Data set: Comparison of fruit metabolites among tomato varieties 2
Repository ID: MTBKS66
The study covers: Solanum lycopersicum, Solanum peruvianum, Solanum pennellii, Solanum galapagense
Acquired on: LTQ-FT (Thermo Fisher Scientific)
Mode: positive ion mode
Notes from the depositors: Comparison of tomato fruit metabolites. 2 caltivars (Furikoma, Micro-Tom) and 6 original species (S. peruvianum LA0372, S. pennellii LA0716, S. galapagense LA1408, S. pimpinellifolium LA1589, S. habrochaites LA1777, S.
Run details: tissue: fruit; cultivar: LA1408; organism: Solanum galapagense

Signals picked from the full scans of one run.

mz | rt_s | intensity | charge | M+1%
810.899 | 2007 | 2.6e4 | - | -
759.557 | 2007 | 1.3e4 | - | -
377.038 | 2007 | 1.1e4 | - | -
1118.688 | 2007 | 5.1e3 | - | -
1119.692 | 2009 | 6.8e3 | - | -
266.233 | 2011 | 8.0e4 | - | -
236.184 | 2012 | 6.7e4 | - | -
249.206 | 2014 | 5.7e4 | - | -
782.539 | 2014 | 1.9e4 | - | -
781.541 | 2014 | 9.1e3 | - | -
257.081 | 2016 | 2.5e4 | - | -
273.076 | 2016 | 2.1e4 | - | -
143.118 | 2016 | 9.2e3 | - | -
381.036 | 2018 | 2.3e4 | - | -
545.944 | 2018 | 1.1e4 | - | -
1124.644 | 2018 | 6.9e3 | - | -
785.574 | 2018 | 6.2e3 | - | -
142.098 | 2020 | 4.4e4 | - | -
249.206 | 2021 | 8.5e4 | - | -
694.402 | 2023 | 1.6e4 | - | -
382.029 | 2023 | 1.6e4 | - | -
1141.658 | 2023 | 8.7e3 | - | -
611.275 | 2023 | 5.1e3 | - | -
677.362 | 2025 | 1.5e4 | - | -
659.364 | 2025 | 1.3e4 | - | -
810.382 | 2027 | 1.6e4 | 2 | 76
814.560 | 2027 | 1.6e4 | - | -
1125.688 | 2027 | 1.4e4 | - | -
783.541 | 2027 | 7.6e3 | - | -
541.616 | 2030 | 1.1e4 | - | -
1118.685 | 2032 | 6.1e3 | - | -
758.600 | 2032 | 5.7e3 | - | -
810.899 | 2034 | 2.6e4 | - | -
198.185 | 2034 | 1.5e4 | - | -
810.434 | 2034 | 1.4e4 | - | -
782.540 | 2035 | 2.0e4 | - | -
377.042 | 2037 | 7.8e4 | - | -
782.585 | 2037 | 1.8e4 | - | -
788.547 | 2037 | 1.7e4 | - | -
267.236 | 2039 | 3.4e4 | - | -
